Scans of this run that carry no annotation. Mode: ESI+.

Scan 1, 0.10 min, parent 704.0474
[468.895]=42
[644.011]=1000
[645.009]=205
[645.436]=45

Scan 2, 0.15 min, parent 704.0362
[175.042]=56
[644.015]=1000
[645.016]=201
[645.069]=42

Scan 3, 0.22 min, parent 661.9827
[266.901]=63
[284.990]=47
[304.952]=53
[330.919]=96
[391.886]=67
[486.835]=49
[547.319]=65
[622.023]=114
[632.681]=71
[659.984]=1000

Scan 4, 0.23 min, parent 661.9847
[135.003]=85
[289.936]=66
[418.655]=78
[456.807]=83
[496.895]=64
[570.757]=87
[613.999]=132
[659.914]=94
[659.989]=1000
[661.988]=217

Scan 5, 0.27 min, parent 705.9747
[622.030]=43
[644.011]=1000
[645.010]=225

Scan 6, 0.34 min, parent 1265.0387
[362.406]=72
[643.908]=79
[644.006]=1000
[644.082]=77
[645.018]=196
[883.159]=62
[894.590]=112
[903.646]=72
[1029.678]=87
[1070.015]=69

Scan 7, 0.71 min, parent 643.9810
[180.891]=750
[291.883]=907
[340.920]=687
[410.948]=1000
[454.776]=813
[498.767]=969
[503.915]=781
[569.125]=875
[602.035]=938
[603.053]=750

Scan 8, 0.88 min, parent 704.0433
[644.009]=1000
[645.013]=298

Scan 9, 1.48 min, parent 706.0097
[602.016]=57
[644.012]=1000
[644.089]=42
[645.017]=215
[646.014]=72

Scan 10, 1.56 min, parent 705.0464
[546.900]=42
[604.039]=40
[644.010]=1000
[645.011]=170

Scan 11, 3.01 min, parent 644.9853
[220.929]=755
[408.955]=735
[433.001]=592
[510.873]=1000
[585.871]=510
[600.705]=775
[606.928]=653
[612.374]=755
[630.571]=694
[644.981]=980

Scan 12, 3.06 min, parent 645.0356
[242.936]=730
[432.837]=750
[436.759]=1000
[443.171]=771
[446.795]=771
[457.756]=771
[508.791]=667
[513.025]=583
[518.868]=542
[556.915]=834

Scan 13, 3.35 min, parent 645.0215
[176.874]=371
[250.930]=250
[391.859]=315
[442.722]=282
[468.974]=355
[477.229]=242
[480.666]=282
[514.012]=387
[589.132]=331
[645.014]=1000

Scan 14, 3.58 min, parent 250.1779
[80.950]=45
[146.995]=63
[189.050]=106
[206.982]=78
[233.065]=83
[244.779]=118
[250.176]=1000

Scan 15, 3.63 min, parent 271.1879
[80.947]=106
[83.014]=33
[89.057]=58
[115.032]=64
[118.992]=33
[205.019]=64
[230.885]=62
[255.161]=37
[271.189]=1000

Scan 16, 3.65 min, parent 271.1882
[83.020]=72
[195.135]=54
[246.907]=47
[262.732]=102
[271.189]=1000

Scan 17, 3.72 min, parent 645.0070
[295.144]=292
[334.878]=396
[400.824]=302
[458.949]=438
[468.074]=438
[512.782]=365
[527.144]=281
[542.965]=250
[603.063]=281
[645.007]=1000

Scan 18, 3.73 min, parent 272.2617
[83.018]=80
[151.040]=109
[165.130]=109
[166.161]=149
[254.246]=1000
[255.268]=174
[270.321]=154
[272.260]=438

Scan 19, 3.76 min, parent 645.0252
[188.978]=234
[220.024]=212
[286.110]=234
[394.807]=263
[461.814]=285
[482.880]=372
[554.646]=234
[560.043]=212
[642.922]=263
[645.025]=1000

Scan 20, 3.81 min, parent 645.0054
[118.003]=1000
[358.912]=490
[362.989]=551
[451.279]=653
[469.699]=694
[536.814]=898
[540.785]=613
[584.926]=633
[596.977]=531
[602.034]=878

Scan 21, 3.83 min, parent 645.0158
[336.971]=654
[360.675]=692
[360.833]=634
[442.999]=903
[493.041]=634
[568.896]=846
[570.158]=596
[588.686]=769
[599.725]=654
[645.021]=1000

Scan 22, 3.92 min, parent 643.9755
[279.195]=1000
[400.780]=691
[433.101]=738
[480.887]=809
[483.994]=834
[486.858]=809
[536.504]=952
[561.962]=786
[604.975]=691
[641.998]=714

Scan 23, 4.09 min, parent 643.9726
[297.253]=522
[312.906]=674
[384.888]=674
[483.281]=653
[491.005]=587
[507.782]=565
[522.515]=1000
[555.993]=565
[600.986]=565
[601.775]=543

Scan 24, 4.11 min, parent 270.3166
[82.943]=95
[136.991]=107
[184.828]=76
[186.222]=76
[254.247]=81
[270.318]=1000

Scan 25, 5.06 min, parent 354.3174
[75.025]=159
[77.005]=159
[101.041]=157
[161.100]=157
[296.293]=169
[313.288]=250
[314.285]=111
[331.302]=1000
[332.308]=174
[354.316]=601

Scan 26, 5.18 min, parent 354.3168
[75.026]=168
[85.047]=174
[108.055]=128
[113.076]=128
[254.142]=130
[313.291]=326
[331.302]=1000
[332.317]=188
[349.316]=196
[354.319]=348

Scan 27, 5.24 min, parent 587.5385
[82.944]=778
[147.998]=556
[175.064]=667
[190.901]=755
[251.025]=711
[309.860]=778
[316.761]=1000
[388.877]=622
[484.675]=645
[516.036]=556

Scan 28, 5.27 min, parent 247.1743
[107.967]=94
[124.086]=1000
[203.140]=85
[206.138]=99
[229.249]=78
[247.176]=147

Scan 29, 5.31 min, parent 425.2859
[162.904]=79
[196.865]=79
[239.936]=85
[242.845]=54
[336.221]=125
[362.902]=62
[369.270]=68
[423.232]=79
[425.290]=1000

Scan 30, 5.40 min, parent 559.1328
[107.965]=120
[225.056]=137
[227.029]=151
[233.905]=168
[268.977]=130
[371.098]=140
[417.169]=116
[427.695]=120
[557.089]=144
[559.133]=1000

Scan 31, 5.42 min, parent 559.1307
[82.944]=50
[126.026]=36
[223.063]=130
[224.072]=46
[225.062]=38
[227.047]=35
[301.214]=56
[357.067]=71
[372.107]=56
[559.133]=1000

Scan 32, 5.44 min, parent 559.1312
[224.065]=87
[225.065]=69
[252.896]=69
[347.703]=102
[371.088]=89
[439.957]=67
[515.053]=69
[526.870]=58
[556.165]=58
[559.130]=1000

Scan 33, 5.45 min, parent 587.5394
[141.095]=62
[206.900]=91
[253.141]=58
[323.126]=52
[323.248]=56
[404.813]=56
[457.332]=91
[499.169]=54
[558.021]=168
[587.547]=1000

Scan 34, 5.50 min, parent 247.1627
[124.087]=1000
[125.088]=132
[125.927]=48
[162.102]=94
[163.909]=59
[165.111]=57
[173.107]=68
[186.110]=110
[212.138]=147
[221.144]=90

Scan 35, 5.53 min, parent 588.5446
[139.061]=198
[206.880]=156
[228.895]=101
[242.844]=76
[310.043]=93
[351.214]=89
[358.753]=101
[517.347]=101
[540.648]=148
[588.553]=1000

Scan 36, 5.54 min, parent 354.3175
[99.061]=137
[117.071]=110
[122.067]=120
[295.280]=224
[313.289]=421
[314.300]=125
[331.301]=1000
[332.302]=314
[349.317]=190
[354.319]=531

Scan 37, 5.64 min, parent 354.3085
[83.086]=123
[99.060]=135
[117.072]=115
[129.074]=137
[147.086]=147
[313.297]=133
[314.289]=119
[331.301]=1000
[332.304]=274
[333.302]=109

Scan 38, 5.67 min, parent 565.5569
[194.078]=229
[265.100]=219
[280.174]=213
[281.300]=432
[282.275]=983
[283.295]=268
[299.306]=858
[309.331]=240
[310.311]=1000
[327.333]=453

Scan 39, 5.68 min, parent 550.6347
[184.890]=46
[221.167]=48
[267.119]=65
[296.193]=51
[306.143]=48
[399.943]=45
[455.997]=62
[477.938]=56
[526.902]=73
[550.632]=1000

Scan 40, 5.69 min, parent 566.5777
[281.290]=500
[282.278]=718
[284.814]=408
[299.307]=676
[309.327]=486
[310.031]=246
[310.309]=1000
[311.314]=458
[327.340]=634
[524.406]=261

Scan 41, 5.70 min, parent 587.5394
[128.950]=958
[264.854]=660
[285.158]=723
[328.064]=1000
[397.273]=660
[399.253]=851
[416.891]=745
[421.295]=617
[475.189]=979
[480.896]=638

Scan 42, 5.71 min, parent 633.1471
[188.920]=98
[224.069]=82
[225.064]=119
[356.076]=111
[373.099]=108
[411.015]=77
[430.096]=90
[447.135]=75
[447.383]=90
[633.154]=1000

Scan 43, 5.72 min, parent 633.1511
[224.061]=44
[266.991]=36
[269.000]=30
[302.062]=31
[356.067]=37
[357.072]=81
[358.070]=32
[373.105]=76
[374.107]=30
[633.148]=1000

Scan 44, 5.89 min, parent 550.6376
[137.123]=885
[211.934]=577
[243.853]=577
[303.846]=769
[353.273]=1000
[383.008]=731
[402.749]=693
[511.010]=1000
[513.168]=846
[548.957]=731

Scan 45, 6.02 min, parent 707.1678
[223.055]=38
[245.071]=39
[293.845]=39
[431.085]=46
[447.211]=48
[535.000]=39
[544.986]=42
[644.024]=45
[658.977]=38
[707.169]=1000

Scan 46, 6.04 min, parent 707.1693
[169.055]=22
[285.012]=27
[299.073]=28
[355.070]=66
[373.099]=34
[374.100]=33
[430.082]=27
[447.120]=25
[608.388]=24
[707.168]=1000

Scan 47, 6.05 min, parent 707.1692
[216.927]=64
[223.055]=41
[224.063]=51
[357.069]=34
[371.104]=69
[372.112]=41
[375.098]=39
[430.085]=36
[705.495]=38
[707.169]=1000

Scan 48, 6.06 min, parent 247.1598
[95.963]=50
[107.970]=76
[124.086]=1000
[125.086]=102
[126.093]=58
[184.890]=83
[189.111]=107
[206.135]=49
[241.007]=44

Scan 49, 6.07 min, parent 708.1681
[90.978]=78
[195.063]=69
[347.121]=82
[357.075]=71
[369.798]=67
[373.093]=99
[486.166]=104
[601.155]=69
[663.458]=106
[708.174]=1000

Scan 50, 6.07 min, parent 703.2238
[223.058]=929
[297.046]=398
[355.069]=857
[370.756]=541
[372.097]=551
[429.085]=1000
[431.089]=561
[461.955]=479
[559.511]=653
[666.711]=510

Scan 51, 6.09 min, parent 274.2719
[256.263]=83
[274.275]=1000

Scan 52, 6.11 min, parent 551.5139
[90.975]=405
[184.883]=394
[206.887]=371
[299.302]=405
[329.069]=348
[354.968]=371
[381.089]=337
[431.320]=539
[437.070]=337
[551.514]=1000

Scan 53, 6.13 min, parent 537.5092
[281.295]=358
[282.278]=1000
[283.284]=296
[299.304]=684
[300.310]=59
[310.311]=44

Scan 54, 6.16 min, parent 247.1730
[83.059]=85
[107.961]=59
[124.086]=1000
[125.081]=44
[148.087]=151
[180.136]=54
[189.112]=46
[206.138]=111
[247.175]=132

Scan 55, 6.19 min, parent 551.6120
[80.943]=1000
[135.002]=535
[184.887]=423
[242.844]=479
[295.106]=563
[298.341]=732
[342.823]=507
[402.763]=423
[412.980]=394
[505.736]=465

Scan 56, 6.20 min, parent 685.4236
[120.087]=507
[140.905]=535
[178.063]=521
[191.992]=578
[253.104]=563
[288.838]=493
[334.832]=549
[336.890]=479
[342.772]=1000
[381.288]=549

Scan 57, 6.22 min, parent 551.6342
[208.915]=164
[209.002]=134
[234.929]=129
[296.246]=151
[313.284]=151
[475.442]=155
[484.844]=134
[504.980]=138
[531.017]=203
[551.634]=1000

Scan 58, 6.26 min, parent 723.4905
[495.274]=57
[607.398]=78
[663.461]=109
[664.457]=47
[685.437]=1000
[686.441]=165

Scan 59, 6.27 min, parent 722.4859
[251.048]=96
[383.142]=83
[495.263]=113
[552.321]=89
[607.390]=130
[663.456]=286
[664.473]=196
[685.437]=1000
[686.438]=387
[687.451]=76

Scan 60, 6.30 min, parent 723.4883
[551.324]=59
[607.397]=54
[663.455]=186
[664.459]=52
[685.434]=1000
[686.436]=327
[687.442]=71

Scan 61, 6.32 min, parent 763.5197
[101.071]=1000
[256.996]=117
[335.103]=146
[351.923]=111
[422.759]=104
[430.704]=136
[559.015]=104
[578.524]=180
[650.275]=117
[717.962]=108

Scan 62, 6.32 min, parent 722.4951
[495.273]=40
[607.397]=67
[608.406]=81
[663.449]=240
[664.477]=92
[685.434]=1000
[686.443]=264
[687.436]=70

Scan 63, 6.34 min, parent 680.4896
[495.267]=229
[496.270]=302
[551.340]=380
[552.332]=224
[607.392]=1000
[608.383]=458
[663.413]=268
[663.451]=863
[664.453]=756
[677.433]=268

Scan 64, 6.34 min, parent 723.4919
[439.206]=60
[495.265]=46
[551.332]=91
[607.395]=79
[608.408]=41
[663.450]=199
[664.464]=50
[685.214]=42
[685.437]=1000
[686.440]=362

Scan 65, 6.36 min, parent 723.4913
[495.274]=43
[551.324]=49
[607.388]=119
[663.459]=60
[664.450]=77
[685.434]=1000
[686.438]=290
[687.440]=40

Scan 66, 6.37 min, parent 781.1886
[118.124]=120
[124.086]=111
[355.055]=117
[356.072]=136
[357.057]=212
[373.095]=128
[431.098]=160
[446.117]=114
[475.115]=114
[781.192]=1000

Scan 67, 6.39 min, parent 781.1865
[223.059]=59
[299.059]=59
[342.024]=42
[357.073]=99
[361.021]=48
[371.100]=56
[373.106]=56
[430.082]=42
[505.105]=79
[781.187]=1000

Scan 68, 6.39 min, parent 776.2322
[223.065]=734
[281.052]=793
[341.019]=339
[355.071]=1000
[356.071]=519
[357.067]=542
[359.028]=564
[371.106]=858
[372.107]=532
[429.089]=752

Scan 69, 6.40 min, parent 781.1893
[224.062]=63
[299.058]=73
[355.077]=87
[357.067]=73
[359.065]=43
[360.033]=77
[371.092]=53
[372.098]=60
[373.102]=118
[781.189]=1000

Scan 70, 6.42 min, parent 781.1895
[300.060]=55
[359.022]=57
[371.100]=57
[372.106]=71
[373.104]=61
[400.728]=62
[431.095]=55
[447.118]=64
[743.190]=56
[781.192]=1000

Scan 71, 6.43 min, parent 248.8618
[80.933]=62
[80.946]=184
[107.967]=91
[124.086]=1000
[125.090]=128
[165.109]=53
[224.855]=84

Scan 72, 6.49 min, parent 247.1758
[80.945]=201
[107.964]=45
[124.087]=1000
[125.086]=47
[132.945]=52
[135.970]=48
[165.111]=58

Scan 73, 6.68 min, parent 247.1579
[80.947]=137
[124.039]=44
[124.086]=1000
[162.985]=53
[163.150]=44
[206.135]=44
[224.972]=52

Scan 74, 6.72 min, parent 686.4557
[159.969]=1000
[276.946]=914
[316.793]=1000
[359.114]=1000
[390.935]=943
[401.152]=972
[450.236]=914
[457.897]=943
[511.280]=943
[514.132]=914

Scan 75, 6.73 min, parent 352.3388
[75.025]=87
[80.948]=177
[106.070]=82
[270.060]=142
[275.092]=85
[303.827]=102
[329.324]=1000
[330.327]=199
[348.330]=107
[352.341]=443

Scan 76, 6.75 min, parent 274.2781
[210.983]=76
[232.960]=107
[272.201]=88
[272.325]=66
[274.275]=1000

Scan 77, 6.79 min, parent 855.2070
[225.041]=53
[267.997]=66
[281.050]=69
[355.072]=152
[359.018]=52
[371.104]=104
[372.098]=80
[430.094]=61
[446.122]=65
[855.210]=1000

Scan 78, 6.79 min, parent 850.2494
[223.063]=303
[281.048]=206
[341.021]=249
[355.070]=1000
[356.072]=504
[357.072]=255
[371.100]=748
[372.107]=257
[429.087]=193
[445.117]=351

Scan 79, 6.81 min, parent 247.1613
[80.947]=173
[107.967]=64
[119.955]=89
[124.084]=1000
[125.090]=73
[163.963]=66
[165.115]=193
[206.139]=122
[208.984]=49
[232.873]=51

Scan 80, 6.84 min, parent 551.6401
[80.947]=375
[196.866]=167
[200.850]=135
[238.217]=139
[292.831]=175
[354.826]=139
[439.249]=159
[498.945]=139
[522.512]=183
[551.635]=1000

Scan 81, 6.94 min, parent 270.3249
[124.056]=836
[129.990]=1000
[186.222]=531
[200.973]=571

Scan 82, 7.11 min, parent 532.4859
[80.946]=314
[140.061]=271
[196.870]=514
[198.857]=307
[281.039]=300
[294.949]=300
[298.950]=357
[465.252]=379
[529.401]=300
[532.488]=1000

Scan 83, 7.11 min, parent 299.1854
[85.994]=101
[100.074]=88
[256.266]=125
[299.182]=1000

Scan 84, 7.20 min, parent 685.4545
[80.948]=942
[158.958]=507
[297.792]=507
[313.186]=623
[330.849]=565
[405.160]=551
[424.748]=768
[561.778]=565
[569.375]=1000
[645.011]=522

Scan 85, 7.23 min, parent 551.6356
[90.975]=95
[190.971]=127
[215.029]=98
[224.942]=101
[300.817]=87
[313.979]=101
[378.973]=93
[382.741]=87
[549.438]=106
[551.636]=1000

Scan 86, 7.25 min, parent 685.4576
[196.866]=769
[226.951]=1000
[336.836]=673
[340.959]=673
[354.903]=692
[415.116]=731
[595.283]=846
[603.004]=750
[629.391]=769
[647.308]=788

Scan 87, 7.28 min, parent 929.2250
[178.129]=110
[216.924]=142
[281.052]=166
[355.390]=123
[357.071]=150
[371.166]=110
[373.101]=188
[382.771]=129
[430.080]=139
[929.235]=1000

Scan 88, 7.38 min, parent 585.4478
[184.889]=725
[216.927]=600
[226.951]=962
[282.269]=562
[376.967]=438
[377.297]=525
[416.771]=488
[519.262]=675
[520.991]=612
[585.444]=1000

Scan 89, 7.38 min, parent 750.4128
[161.014]=97
[260.943]=94
[315.058]=129
[344.791]=97
[479.077]=92
[693.338]=191
[709.379]=1000
[710.385]=399
[711.388]=493
[712.385]=182

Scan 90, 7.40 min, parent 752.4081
[216.925]=178
[226.952]=135
[322.975]=106
[339.958]=109
[695.354]=132
[709.385]=1000
[710.388]=540
[711.374]=382
[712.374]=396
[713.388]=167

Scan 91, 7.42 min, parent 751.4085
[151.966]=142
[200.954]=136
[210.886]=128
[422.962]=159
[473.153]=176
[709.375]=1000
[710.387]=580
[711.386]=525
[712.226]=136
[713.398]=128

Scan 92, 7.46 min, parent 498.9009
[80.946]=115
[90.980]=112
[162.048]=129
[216.924]=200
[226.950]=1000
[245.845]=66
[291.921]=76
[302.768]=95
[362.911]=124
[456.851]=68

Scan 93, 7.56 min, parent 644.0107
[239.989]=100
[297.770]=83
[412.963]=83
[436.663]=103
[553.676]=86
[558.673]=92
[570.650]=125
[596.587]=92
[634.458]=122
[644.010]=1000

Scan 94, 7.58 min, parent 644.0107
[113.966]=102
[240.914]=81
[378.814]=93
[392.812]=99
[431.681]=81
[465.274]=99
[492.782]=113
[583.854]=102
[606.703]=90
[644.020]=1000

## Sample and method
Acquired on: maXis
This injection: run type: blank
Project: DrugMetabolism
